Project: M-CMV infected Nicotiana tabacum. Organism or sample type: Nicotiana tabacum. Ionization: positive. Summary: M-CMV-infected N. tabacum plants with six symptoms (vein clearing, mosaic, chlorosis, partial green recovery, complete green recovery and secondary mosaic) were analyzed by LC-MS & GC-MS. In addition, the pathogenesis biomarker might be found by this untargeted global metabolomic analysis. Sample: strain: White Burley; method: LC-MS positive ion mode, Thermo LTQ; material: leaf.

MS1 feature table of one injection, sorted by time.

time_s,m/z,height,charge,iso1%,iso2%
262,352.2,6.2e4,1,26,-
262,334.4,4.6e4,1,34,-
262,330.2,3.0e4,-,-,-
262,194.0,1.9e4,-,-,-
262,377.3,2.2e4,-,-,-
262,235.2,1.5e4,-,-,-
262,422.2,1.4e4,-,-,-
262,484.1,1.2e4,-,-,-
262,206.0,5.9e4,-,-,-
262,189.1,3.4e4,-,-,-
262,211.2,2.7e4,-,-,-
262,378.3,1.4e4,-,-,-
262,423.2,1.3e4,1,33,-
262,752.0,1.3e4,-,-,-
263,202.1,6.9e4,-,-,-
263,295.8,3.7e4,-,-,-
263,222.1,1.5e4,-,-,-
263,606.3,1.4e4,-,-,-
264,428.3,2.5e4,1,34,-
264,106.9,2.1e4,-,-,-
264,492.4,1.5e4,-,-,-
264,670.0,1.5e4,-,-,-
264,582.4,1.4e4,-,-,-
265,295.1,2.2e4,-,-,-
265,482.9,2.9e4,-,-,-
265,505.4,1.4e4,-,-,-
266,262.2,1.5e4,-,-,-
267,587.5,1.2e4,-,-,-
267,829.5,2.4e4,1,47,-
267,967.2,2.1e4,1,62,-
267,441.1,1.2e4,-,-,-
267,379.3,2.1e4,-,-,-
267,323.8,1.9e4,-,-,-
267,329.3,1.6e4,-,-,-
268,374.1,6.2e4,-,-,-
268,324.2,1.6e4,-,-,-
268,346.1,3.9e4,-,-,-
268,347.2,3.5e4,-,-,-
268,222.0,2.8e4,-,-,-
268,541.3,1.5e4,-,-,-
268,351.3,1.4e4,-,-,-
269,954.5,5.2e4,1,69,-
269,433.4,2.9e4,-,-,-
269,411.2,2.1e4,-,-,-
269,413.4,1.7e4,-,-,-
269,428.2,1.6e4,-,-,-
269,434.4,1.5e4,-,-,-
269,389.4,1.5e4,-,-,-
269,976.6,1.3e4,-,-,-
269,328.4,2.1e4,-,-,-
269,598.3,1.9e4,-,-,-
269,638.5,1.4e4,-,-,-
269,488.6,1.4e4,-,-,-
270,105.1,5.3e4,-,-,-
270,452.2,2.4e4,1,40,-
270,457.3,1.8e4,1,27,-
270,637.5,1.2e4,-,-,-
270,463.4,1.4e4,-,-,-
271,305.1,4.7e4,1,27,-
271,363.3,2.6e4,-,-,-
271,346.4,2.2e4,-,-,-
271,194.1,2.0e4,-,-,-
271,546.5,2.0e4,1,46,-
271,258.1,1.7e4,-,-,-
271,385.3,1.5e4,-,-,-
271,80.2,1.3e4,-,-,-
271,348.2,4.8e4,1,36,-
271,325.4,3.6e4,-,-,-
271,626.5,2.2e4,1,21,-
271,352.4,1.3e4,-,-,-
271,545.5,1.5e4,-,-,-
272,524.4,5.3e4,1,52,12
272,220.1,2.6e4,-,-,-
272,330.1,1.7e4,-,-,-
272,127.1,1.7e4,-,-,-
272,303.5,2.6e4,-,-,-
272,419.3,2.6e4,-,-,-
272,467.3,2.1e4,-,-,-
272,221.2,1.3e4,-,-,-
272,466.3,1.3e4,-,-,-
273,230.2,5.9e4,-,-,-
273,425.3,5.4e4,1,38,-
273,420.2,4.7e4,-,-,-
273,574.2,2.0e4,-,-,-
273,252.2,1.9e4,-,-,-
273,402.3,1.5e4,-,-,-
273,699.7,1.4e4,-,-,-
273,176.1,1.3e4,-,-,-
273,401.2,1.3e4,-,-,-
273,140.1,1.3e4,-,-,-
273,379.3,3.4e4,-,-,-
273,804.7,2.5e4,-,-,-
274,823.5,2.2e4,-,-,-
274,522.5,2.3e4,-,-,-
274,215.2,1.6e4,-,-,-
274,543.2,1.4e4,-,-,-
274,468.3,1.4e4,-,-,-
274,927.6,2.7e4,-,-,-
274,707.7,2.1e4,-,-,-
274,378.2,1.9e4,-,-,-
274,702.3,1.7e4,-,-,-
274,774.6,1.6e4,-,-,-
274,521.3,1.6e4,-,-,-
274,479.3,1.6e4,1,35,-
274,376.5,1.5e4,-,-,-
274,498.1,1.4e4,-,-,-
274,540.3,1.3e4,-,-,-
275,290.2,5.3e4,-,-,-
275,377.2,3.9e4,-,-,-
275,312.2,2.8e4,-,-,-
275,311.3,2.6e4,-,-,-
275,461.3,2.5e4,-,-,-
275,291.3,1.8e4,-,-,-
275,313.3,1.8e4,-,-,-
275,214.3,5.4e4,-,-,-
275,236.1,3.9e4,-,-,-
275,358.3,1.3e4,-,-,-
276,297.1,1.4e4,-,-,-
276,563.1,1.4e4,-,-,-
276,255.3,2.3e4,-,-,-
276,803.5,1.7e4,-,-,-
276,253.2,1.4e4,-,-,-
277,372.1,4.3e4,-,-,-
277,827.6,3.9e4,1,63,-
277,505.0,1.8e4,-,-,-
277,450.1,1.6e4,-,-,-
277,292.1,1.5e4,-,-,-
277,416.3,1.3e4,-,-,-
277,854.0,1.2e4,-,-,-
277,440.1,6.9e4,1,42,17
277,254.2,3.4e4,-,-,-
277,282.1,2.0e4,-,-,-
277,909.9,1.7e4,-,-,-
277,586.3,1.4e4,-,-,-
277,881.2,1.3e4,-,-,-
277,341.2,1.3e4,-,-,-
277,268.0,5.8e4,-,-,-
277,431.5,5.1e4,-,-,-
277,503.6,4.1e4,-,-,-
277,509.0,3.2e4,-,-,-
277,437.2,2.8e4,-,-,-
277,299.0,2.3e4,-,-,-
277,240.2,2.1e4,-,-,-
277,340.2,2.1e4,-,-,-
277,283.1,1.9e4,-,-,-
277,417.2,1.4e4,-,-,-
278,370.9,5.7e4,-,-,-
278,296.0,4.1e4,-,-,-
278,207.3,4.0e4,-,-,-
278,230.2,3.7e4,-,-,-
278,463.7,1.6e4,-,-,-
278,216.2,4.0e4,-,-,-
278,703.4,2.7e4,-,-,-
278,374.4,2.3e4,-,-,-
278,834.0,1.9e4,-,-,-
278,462.3,1.9e4,-,-,-
278,386.2,1.7e4,-,-,-
278,465.2,1.4e4,-,-,-
279,391.2,6.4e4,1,28,-
279,387.5,4.3e4,-,-,-
279,395.3,4.2e4,1,41,-
279,473.3,3.4e4,-,-,-
279,373.3,2.3e4,-,-,-
279,393.3,1.9e4,-,-,-
279,462.8,1.9e4,-,-,-
279,146.1,1.6e4,-,-,-
279,388.4,5.6e4,-,-,-
279,325.3,1.8e4,-,-,-
279,327.3,1.7e4,-,-,-
279,326.3,1.4e4,-,-,-
279,320.2,1.8e4,-,-,-
279,697.6,1.4e4,1,54,-
279,375.2,1.2e4,-,-,-
280,278.5,4.6e4,-,-,-
280,507.5,4.5e4,1,43,-
280,261.2,4.2e4,-,-,-
280,338.3,3.2e4,-,-,-
280,501.5,2.2e4,-,-,-
280,192.1,2.1e4,-,-,-
280,692.3,2.0e4,-,-,-
280,777.2,1.9e4,-,-,-
280,644.1,4.3e4,-,-,-
280,645.2,3.4e4,-,-,-
280,284.2,2.4e4,-,-,-
280,300.3,2.1e4,-,-,-
280,648.7,2.0e4,1,57,-
280,442.1,1.9e4,-,-,-
280,359.3,1.8e4,-,-,-
280,190.1,1.7e4,-,-,-
280,613.7,1.7e4,-,-,-
280,285.2,1.5e4,-,-,-
280,402.4,1.5e4,-,-,-
280,358.4,1.4e4,-,-,-
280,299.2,1.2e4,-,-,-
280,401.4,1.2e4,-,-,-
281,426.3,4.8e4,1,29,13
281,313.3,4.1e4,-,-,-
281,267.3,2.8e4,-,-,-
281,335.3,1.9e4,-,-,-
281,312.2,1.7e4,-,-,-
